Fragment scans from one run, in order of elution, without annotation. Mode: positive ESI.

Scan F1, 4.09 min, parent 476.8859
ProductMz = 157.135,169.135,185.129,197.129,209.094,217.137,226.119,243.146,245.131,269.160,294.155,311.176,413.229,422.238,429.748,439.269,441.224,467.739
Height = 396,973,577,665,329,673,999,737,404,344,950,579,424,538,404,334,479,375

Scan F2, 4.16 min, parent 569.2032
ProductMz = 199.108,227.103,239.113,257.124,259.093,350.145,356.144,358.161,368.156,385.182,455.212,456.215,467.734,468.234,476.739,477.241,477.743,498.266
Height = 149,361,110,316,120,103,460,160,104,225,340,117,272,202,999,631,124,112

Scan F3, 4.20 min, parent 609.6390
ProductMz = 185.129,287.175,313.150,332.196,344.158,358.168,435.228,441.210,443.734,444.236,444.738,446.259,476.738,512.245,517.267,517.768,518.272,583.311
Height = 165,69,83,65,65,83,55,74,999,284,141,106,65,166,214,247,73,59

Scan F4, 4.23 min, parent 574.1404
ProductMz = 209.102,212.103,230.114,244.091,261.119,298.175,308.171,324.118,341.144,342.148,351.213,358.171,359.173,379.208,380.210,476.259,487.932,488.266
Height = 126,393,120,202,471,126,672,127,464,119,270,999,215,850,150,171,121,127

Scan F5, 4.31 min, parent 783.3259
ProductMz = 225.122,226.119,227.175,242.150,261.119,283.129,326.243,327.246,341.144,358.172,359.174,360.175,425.311,457.241,458.242,625.282,726.359,774.394
Height = 30,132,132,85,39,58,242,55,59,999,152,35,90,110,33,49,35,32

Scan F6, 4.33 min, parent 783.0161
ProductMz = 226.119,227.122,227.175,261.119,326.243,327.247,341.145,358.172,359.174,397.316,425.310,457.239,458.243,573.810
Height = 115,22,115,46,230,35,60,999,181,25,74,102,22,20

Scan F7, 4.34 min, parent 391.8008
ProductMz = 185.167,198.123,199.180,213.160,226.119,227.066,227.175,228.178,243.109,244.093,261.120,281.223,324.228,326.243,327.247,341.145,358.172,359.174
Height = 110,100,516,69,263,105,999,107,123,154,114,70,89,419,122,207,454,80

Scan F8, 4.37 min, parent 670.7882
ProductMz = 199.107,199.180,227.175,228.179,274.140,275.143,298.212,299.215,369.285,373.207,391.740,397.279,398.284,443.243,573.809,574.311,628.658,629.329
Height = 58,139,349,49,999,145,747,143,162,120,40,255,66,40,68,50,90,45

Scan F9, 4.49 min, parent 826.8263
ProductMz = 211.144,272.170,339.239,341.159,367.233,409.225,426.249,454.244,493.237,525.313,553.310,667.353,668.354,704.863,705.365,733.372,817.901,818.401
Height = 489,284,265,377,332,437,357,514,306,466,999,437,310,817,971,357,274,297

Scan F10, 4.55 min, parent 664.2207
ProductMz = 227.102,340.185,356.144,417.211,455.212,467.733,469.227,473.754,518.234,519.286,524.274,568.294,598.288,598.785,599.286,607.296,607.795,608.299
Height = 298,188,271,207,189,337,156,207,222,191,219,219,238,255,165,999,760,293

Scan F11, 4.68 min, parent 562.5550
ProductMz = 187.108,188.111,201.124,217.134,229.119,245.129,277.119,330.182,334.176,335.178,376.185,380.891,415.423,456.285,464.724,465.770,500.243,507.286
Height = 999,92,106,132,421,80,84,76,364,88,75,72,68,92,77,71,70,81

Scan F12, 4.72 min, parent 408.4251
ProductMz = 166.087,186.092,197.129,198.111,225.123,232.096,233.165,243.134,244.137,279.170,280.175,345.180,362.206,390.203,391.186
Height = 387,112,194,79,236,104,92,999,146,599,104,147,52,55,113

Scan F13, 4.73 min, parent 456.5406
ProductMz = 169.097,187.145,197.128,215.139,229.153,253.167,269.124,282.181,286.150,292.680,293.180,295.059,310.212,324.203,359.238,416.261,421.257,438.281
Height = 225,369,603,502,114,123,124,339,565,999,453,116,132,132,182,221,236,227

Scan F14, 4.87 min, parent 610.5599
ProductMz = 191.118,199.108,219.113,227.102,228.106,229.156,277.117,278.120,295.060,295.128,296.128,298.140,311.172,392.181,393.185,394.184,417.213,463.218
Height = 37,211,31,435,79,34,192,33,30,109,53,50,36,999,276,75,37,76

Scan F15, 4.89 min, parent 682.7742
ProductMz = 228.135,257.124,299.172,300.175,356.144,412.255,446.247,455.212,476.740,477.240,525.627,525.961,526.291,526.630,547.981,548.315,562.286,562.540
Height = 614,129,999,284,194,129,107,108,207,158,277,243,149,124,156,121,91,154

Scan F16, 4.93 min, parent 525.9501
ProductMz = 169.133,185.129,191.117,197.128,199.108,209.092,219.113,226.119,227.103,243.145,294.155,311.172,347.192,374.171,417.224,417.724,420.205,513.278
Height = 299,332,326,363,285,288,217,498,999,464,539,507,500,615,886,399,237,216

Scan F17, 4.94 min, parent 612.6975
ProductMz = 223.108,242.149,243.144,249.160,250.163,277.154,278.159,354.177,371.202,408.721,417.223,417.725,482.235,484.287,499.261,521.309,578.327,595.318
Height = 308,132,138,999,172,702,106,96,96,163,181,93,108,121,104,99,248,124

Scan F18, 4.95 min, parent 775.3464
ProductMz = 185.165,213.160,214.163,312.228,313.230,325.187,397.318,425.311,562.769,563.270,563.773,564.272,571.282,619.311,619.814,620.312,686.308,687.312
Height = 111,627,145,999,213,79,92,178,741,445,148,94,192,327,268,96,111,86

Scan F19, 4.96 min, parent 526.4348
ProductMz = 191.118,199.108,201.087,219.113,227.103,242.186,249.123,277.117,347.192,372.700,374.170,375.174,381.704,417.224,417.725,459.259,487.254,518.296
Height = 271,256,125,167,799,146,156,221,394,218,747,143,134,999,406,113,193,114

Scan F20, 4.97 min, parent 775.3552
ProductMz = 185.165,213.160,312.228,313.231,372.699,417.222,417.726,425.311,554.260,562.769,563.268,563.769,571.282,619.311,619.811,620.312,668.843,686.309
Height = 137,556,999,134,84,170,77,189,82,566,380,197,167,224,186,166,98,91

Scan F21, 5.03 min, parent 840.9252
ProductMz = 227.175,256.129,298.212,299.215,327.203,355.197,356.200,369.286,397.280,426.234,444.245,445.248,446.249,543.312,614.349,652.401,751.470,752.471
Height = 70,34,310,47,46,132,28,55,106,32,999,183,31,71,34,39,86,35

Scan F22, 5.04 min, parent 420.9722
ProductMz = 181.097,199.108,199.181,227.176,228.178,238.118,239.121,256.129,257.131,289.188,298.212,299.214,327.202,341.217,355.196,369.213,369.285,397.280
Height = 161,143,546,999,220,378,97,349,81,107,935,162,195,136,171,124,105,140

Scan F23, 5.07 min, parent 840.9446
ProductMz = 227.175,298.212,299.216,327.203,355.197,356.201,369.286,397.281,426.233,444.245,445.247,464.963,530.758,543.312,614.348,652.402,751.470,752.474
Height = 57,345,59,71,169,37,89,110,69,999,212,38,42,75,38,44,96,40

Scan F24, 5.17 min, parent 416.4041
ProductMz = 172.097,187.111,194.117,205.085,215.106,243.102,256.096,260.128,261.112,262.116,274.107,275.109,278.138,279.143,292.117,296.148,297.154,398.160
Height = 175,199,174,171,637,450,131,140,440,134,826,234,999,144,139,581,154,112

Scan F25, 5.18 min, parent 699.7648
ProductMz = 227.103,356.145,417.210,455.213,458.728,467.734,518.234,536.274,541.267,598.288,598.785,599.286,607.295,607.796,608.298,608.799,609.810,646.293
Height = 130,226,96,171,116,173,151,196,121,115,146,92,999,801,221,101,99,89

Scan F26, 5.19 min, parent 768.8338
ProductMz = 227.175,267.148,274.108,298.213,369.286,373.208,374.210,398.158,416.168,543.315,565.254,607.299,607.797,614.790,615.289,623.793,624.296,680.336
Height = 109,148,100,438,112,999,187,143,120,101,90,310,216,95,117,95,112,88

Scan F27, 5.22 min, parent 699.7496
ProductMz = 227.102,274.106,302.101,320.112,352.139,356.143,417.206,455.213,467.735,518.234,536.274,541.269,598.286,598.786,607.295,607.794,608.297,608.803
Height = 123,124,109,670,103,238,119,116,161,123,241,99,147,149,999,601,213,113

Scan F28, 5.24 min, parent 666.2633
ProductMz = 185.129,240.134,260.196,287.176,332.197,441.208,500.276,500.778,501.280,512.243,525.293,558.294,558.540,558.790,559.047,573.810,574.311,611.315
Height = 325,76,131,77,108,87,999,678,261,176,123,162,168,144,92,697,459,185

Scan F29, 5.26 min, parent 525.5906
ProductMz = 223.157,226.117,227.120,229.155,230.157,251.150,252.154,279.145,280.150,338.202,382.190,383.193,402.214,467.277,495.277,496.276,516.276
Height = 77,82,55,611,116,109,58,77,53,55,999,131,67,74,166,106,58

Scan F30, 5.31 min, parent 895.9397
ProductMz = 249.159,277.155,278.158,316.150,390.238,401.238,417.196,429.233,477.267,479.212,574.286,592.296,593.297,619.327,677.384,705.380,706.384,806.427
Height = 425,886,159,539,319,170,165,310,191,209,210,999,379,282,231,610,235,241

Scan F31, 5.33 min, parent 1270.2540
ProductMz = 295.102,321.082,325.112,339.091,403.336,421.345,422.348,439.355,440.360,441.364,457.366,458.370,597.376,615.387,616.389,633.398,634.402,651.404
Height = 163,139,92,122,78,527,201,999,311,84,505,185,123,154,101,130,98,101

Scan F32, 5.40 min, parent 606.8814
ProductMz = 183.149,211.144,251.150,295.166,382.190,383.193,388.218,392.217,402.214,402.717,411.219,436.743,437.243,450.742,460.247,467.279,495.273,496.278
Height = 106,205,91,88,999,237,92,321,158,96,90,84,82,94,83,170,430,122

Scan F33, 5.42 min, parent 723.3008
ProductMz = 199.108,238.119,256.129,327.201,355.197,444.244,445.248,451.739,497.239,501.273,501.774,605.266,606.822,607.327,619.826,628.833,685.026,718.351
Height = 100,123,211,310,342,999,180,187,123,141,102,240,95,87,131,118,92,140

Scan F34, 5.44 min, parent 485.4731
ProductMz = 199.108,227.101,239.150,240.154,258.160,288.133,298.119,316.129,328.197,334.679,345.224,413.181,425.231,428.736,429.238,429.739,444.292,445.295
Height = 541,567,246,149,149,192,246,368,207,179,435,295,213,999,620,218,286,218

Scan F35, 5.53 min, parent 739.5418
ProductMz = 186.087,199.181,227.176,257.124,299.171,341.218,342.219,356.144,384.260,385.182,412.254,413.258,455.213,476.739,497.343,525.338,568.296,696.354
Height = 174,269,251,265,620,570,170,262,212,238,999,299,307,293,214,235,150,141

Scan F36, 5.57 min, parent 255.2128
ProductMz = 153.071,157.065,171.080,181.065,182.070,197.059,198.069,199.076,200.079,209.061,211.075,213.053,226.062,227.070,228.074,237.055,238.059
Height = 27,32,50,315,47,34,43,999,127,95,46,28,37,839,82,359,43

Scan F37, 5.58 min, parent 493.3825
ProductMz = 187.144,199.076,199.105,199.180,227.069,227.102,227.172,228.133,239.112,255.065,256.069,257.125,295.062,299.170,341.217,356.145,368.155,412.256
Height = 64,64,53,64,82,54,51,55,74,999,121,185,59,130,163,100,64,95

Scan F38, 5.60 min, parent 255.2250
ProductMz = 171.080,181.065,182.070,184.053,197.060,198.067,199.076,200.079,209.060,226.062,227.070,228.074,237.055,238.058
Height = 66,208,46,32,55,35,999,94,89,47,736,133,330,66

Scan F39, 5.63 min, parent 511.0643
ProductMz = 183.149,197.130,199.181,201.139,211.143,227.174,229.133,255.065,256.068,257.129,265.118,276.156,293.184,310.212,344.158,389.238,407.263,509.239
Height = 119,118,152,149,135,99,82,999,249,160,78,131,86,117,89,74,115,75

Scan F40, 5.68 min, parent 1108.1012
ProductMz = 295.102,321.081,339.090,409.345,421.345,422.350,423.358,439.356,440.358,441.362,457.366,458.370,553.386,571.396,572.397,597.379,615.387,633.398
Height = 133,68,66,75,494,185,103,999,361,86,451,136,92,66,76,67,112,66

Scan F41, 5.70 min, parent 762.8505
ProductMz = 169.098,219.134,229.119,282.180,316.164,376.185,387.223,388.227,473.238,510.291,534.290,544.276,545.278,629.362,629.830,630.076,657.359,658.362
Height = 87,96,153,264,97,221,999,214,162,119,179,290,107,128,88,100,305,97

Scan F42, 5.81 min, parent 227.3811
ProductMz = 154.159,155.163,168.138,169.142,182.154,184.120,185.127,199.180,200.184,225.161
Height = 374,27,61,23,57,93,38,999,92,21

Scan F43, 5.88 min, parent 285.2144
ProductMz = 196.052,197.060,214.062,225.055,226.059,229.086,230.090,242.057,243.060,253.051,254.055,257.080,270.052,271.055,272.058
Height = 22,41,57,182,29,191,24,376,47,25,28,41,999,120,22

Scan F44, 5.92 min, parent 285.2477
ProductMz = 197.060,225.054,229.086,242.058,257.080,270.052,271.055,272.055
Height = 63,189,162,297,74,999,125,52

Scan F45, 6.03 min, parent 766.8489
ProductMz = 182.082,185.129,269.112,332.194,634.699,635.032,635.363,655.996,656.330,670.115,670.367,670.869,686.370,686.707,705.018,705.355,716.776,720.355
Height = 487,626,999,336,542,779,345,616,343,369,318,382,348,591,466,336,491,519

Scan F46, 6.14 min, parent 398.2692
ProductMz = 154.086,172.097,173.097,187.111,204.102,214.123,215.107,216.109,233.116,260.127,261.111,262.117,264.066,274.107,276.123,278.138,279.142,292.118
Height = 41,276,41,85,192,47,297,60,46,69,168,42,89,97,75,999,167,67

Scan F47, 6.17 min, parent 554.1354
ProductMz = 176.107,187.144,215.139,221.128,222.132,227.114,228.117,231.113,243.133,249.098,249.123,267.108,277.118,338.146,344.189,356.156,390.202,469.239
Height = 239,197,234,639,100,999,117,362,345,123,553,179,170,194,115,399,264,195

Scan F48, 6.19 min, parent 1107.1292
ProductMz = 227.116,356.154,469.240,491.254,610.318,616.302,638.315,723.395,881.451,1017.509,1018.510,1019.511,1105.533
Height = 862,999,623,938,356,424,671,561,356,814,719,349,356

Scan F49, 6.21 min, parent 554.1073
ProductMz = 176.107,187.143,215.139,221.128,227.114,231.112,232.115,243.133,249.098,249.124,267.108,277.118,338.144,344.187,356.155,390.202,469.240,519.240
Height = 241,195,346,768,999,343,141,430,159,469,336,267,196,151,590,351,304,137

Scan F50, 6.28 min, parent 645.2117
ProductMz = 199.181,213.160,219.149,227.175,244.129,245.132,247.144,248.147,326.244,360.227,361.231,445.315,459.296,460.165,473.311,474.314,572.380,573.249
Height = 74,114,321,189,580,97,961,120,109,999,197,145,90,106,376,113,117,126

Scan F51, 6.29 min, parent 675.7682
ProductMz = 169.098,203.141,211.142,229.119,245.129,282.182,300.191,301.195,360.156,376.184,388.147,431.192,445.241,447.259,473.237,473.309,516.282,572.375
Height = 147,53,45,141,62,52,999,217,48,101,65,55,51,240,59,43,47,44

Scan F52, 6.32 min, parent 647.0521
ProductMz = 199.181,213.160,219.149,227.175,244.129,247.144,248.148,288.191,326.244,360.227,361.230,401.273,445.316,473.309,474.313,518.265,572.378,573.250
Height = 81,175,297,241,295,783,131,83,147,999,234,89,91,442,136,64,110,114

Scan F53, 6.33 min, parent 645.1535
ProductMz = 213.159,219.149,227.175,244.129,247.143,248.149,286.176,288.191,326.244,346.210,360.227,361.229,445.314,473.310,474.314,544.382,572.379,573.246
Height = 151,237,221,350,719,112,100,97,216,96,999,170,150,465,112,115,109,121

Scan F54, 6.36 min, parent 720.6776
ProductMz = 205.097,217.133,245.127,282.181,292.129,316.164,317.167,351.201,369.213,401.254,402.257,429.249,430.252,476.250,516.281,517.284,573.301,574.300
Height = 127,222,420,240,201,999,174,117,140,310,83,498,171,85,225,106,240,106

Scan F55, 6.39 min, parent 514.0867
ProductMz = 188.071,199.108,199.181,205.097,227.175,228.179,238.118,256.129,276.134,298.212,299.214,327.165,327.202,355.197,369.286,397.280,398.240,426.234
Height = 716,173,443,740,999,121,346,698,460,947,193,149,530,614,123,135,156,404

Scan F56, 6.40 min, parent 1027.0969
ProductMz = 227.175,298.213,299.216,327.202,355.197,369.286,397.280,426.234,427.237,630.324,631.326,632.329,652.401,729.392,751.470,752.473,822.507,823.509
Height = 46,226,40,46,176,63,103,181,42,999,344,77,84,88,170,65,118,61

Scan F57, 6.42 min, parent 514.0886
ProductMz = 188.070,199.108,199.181,205.098,227.176,228.177,238.119,256.129,276.134,298.212,299.215,327.165,327.201,328.205,355.197,356.200,397.280,426.232
Height = 793,129,479,682,873,129,415,595,558,999,181,137,639,165,594,166,204,399

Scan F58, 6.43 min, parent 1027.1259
ProductMz = 227.174,298.212,355.197,369.285,397.280,426.233,525.303,630.323,631.326,632.329,652.401,653.403,729.391,751.468,752.470,800.427,822.507,823.510
Height = 50,218,164,62,121,174,55,999,330,88,80,54,112,240,74,68,138,65

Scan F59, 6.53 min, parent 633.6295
ProductMz = 169.098,205.097,217.134,218.136,245.129,254.187,282.180,298.153,316.166,317.169,318.180,319.184,401.255,402.257,429.248,430.253,486.269,487.271
Height = 115,141,293,64,599,79,371,56,999,226,241,95,387,132,403,101,295,118

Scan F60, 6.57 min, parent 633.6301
ProductMz = 169.097,205.097,217.132,218.137,245.129,282.181,283.183,298.153,316.165,317.170,318.179,401.253,429.248,430.255,486.269,487.271,584.343,626.332
Height = 186,256,246,94,415,453,87,74,999,231,312,299,433,92,254,118,82,81

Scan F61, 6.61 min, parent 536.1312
ProductMz = 183.149,211.144,226.118,240.171,268.165,276.134,277.117,294.145,310.212,339.238,353.253,374.170,381.249,391.196,392.199,393.247,411.260,480.319
Height = 171,281,744,149,519,347,264,278,189,223,291,677,192,999,275,202,153,163

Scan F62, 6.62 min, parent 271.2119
ProductMz = 149.024,153.019,159.043,169.066,187.075,197.059,201.054,215.070,216.073,225.054,226.058,227.070,228.041,229.049,243.065,244.069,253.049,254.053
Height = 48,91,51,76,58,137,67,999,151,69,49,48,47,50,820,142,512,63

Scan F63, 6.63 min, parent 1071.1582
ProductMz = 268.166,271.061,367.234,391.196,392.199,452.322,480.317,490.265,563.354,564.355,581.364,652.436,662.422,663.425,664.427,680.432,681.435,682.437
Height = 94,106,120,508,158,93,186,113,304,115,225,166,685,344,118,999,403,110

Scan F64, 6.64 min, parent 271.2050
ProductMz = 153.020,169.065,187.074,197.059,200.046,201.053,211.040,213.054,215.070,216.073,225.054,226.058,242.059,243.065,244.068,253.049,254.052
Height = 117,50,58,219,45,39,45,48,999,114,96,40,48,910,169,471,77

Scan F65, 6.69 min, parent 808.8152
ProductMz = 213.161,252.135,262.120,279.133,280.136,302.102,323.208,351.202,352.204,401.176,416.139,563.210,613.985,629.327,630.329,662.278,775.362,776.368
Height = 94,62,69,999,130,69,148,209,64,61,65,127,61,453,164,61,93,69

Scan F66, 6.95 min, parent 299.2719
ProductMz = 199.076,212.082,226.063,227.071,238.062,240.080,243.101,244.103,254.058,255.064,256.070,266.055,283.060,284.067
Height = 183,125,217,208,432,188,519,138,244,649,140,169,999,787

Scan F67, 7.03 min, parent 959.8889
ProductMz = 205.158,207.175,233.190,305.084,313.251,381.316,409.346,421.345,422.349,439.356,440.359,457.366,458.370,592.661,597.375,615.385,813.453,849.645
Height = 156,127,116,79,81,111,78,564,215,999,335,792,255,82,117,128,71,75

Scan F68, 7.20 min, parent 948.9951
ProductMz = 282.180,369.212,376.186,429.246,464.285,473.238,510.291,516.280,544.275,545.276,573.301,574.302,629.363,657.357,658.363,720.370,744.390,745.391
Height = 397,341,188,204,147,145,189,212,594,191,999,386,198,619,253,239,330,163

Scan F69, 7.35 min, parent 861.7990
ProductMz = 169.098,282.181,283.185,316.166,318.181,376.186,388.149,431.191,473.237,486.269,487.274,510.290,544.273,545.277,629.363,633.337,657.358,658.361
Height = 121,316,150,138,179,220,142,116,167,999,209,202,486,148,166,313,629,242

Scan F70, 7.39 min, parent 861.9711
ProductMz = 169.096,282.180,316.167,318.180,376.186,397.201,473.239,486.269,487.274,510.290,544.276,545.275,629.366,630.366,633.336,657.356,658.362,718.374
Height = 134,288,162,298,125,113,191,999,315,198,394,114,202,112,188,669,165,148

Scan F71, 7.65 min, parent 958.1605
ProductMz = 231.174,261.185,379.299,397.310,419.331,420.331,421.344,437.340,438.343,439.351,455.351,456.354,457.361,473.362,595.362,613.372,614.374,649.393
Height = 63,84,52,58,190,53,84,999,390,106,987,356,63,93,69,179,71,54

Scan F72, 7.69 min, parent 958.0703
ProductMz = 261.184,329.246,379.298,397.308,407.332,419.330,420.334,421.340,437.340,438.344,439.350,455.351,456.355,457.359,473.362,595.359,613.371,770.683
Height = 120,51,57,50,50,154,55,50,893,301,86,999,306,92,129,46,118,57

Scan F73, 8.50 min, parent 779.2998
ProductMz = 188.056,236.110,237.115,265.136,293.098,293.131,294.099,294.132,311.107,332.109,380.162,382.153,487.174,567.210,568.213,569.210,585.220,586.220
Height = 107,999,159,55,767,974,94,186,234,85,157,51,64,281,96,53,364,139

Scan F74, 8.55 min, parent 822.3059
ProductMz = 236.110,237.114,293.097,293.131,294.102,294.135,295.125,311.107,332.107,380.163,398.174,506.192,530.183,567.210,568.214,585.221,586.225,587.225
Height = 590,137,853,999,170,141,87,272,149,149,155,102,97,450,166,752,244,146

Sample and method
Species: Sorangium cellulosum
Mass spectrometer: maXis 4G
Preparation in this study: Culture extracts (pools of three biological replicates) and medium blank extracts; LC-MS on maXis 4G qTOF, auto-MS2 versus SPL-MS2 acquisition.
Run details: strain: So ceGT47; medium: M medium; method: auto-MS2; extract: culture extract
Project: Sorangium cellulosum So ce38 and So ceGT47, various media, auto-MS2 and SPL-MS2
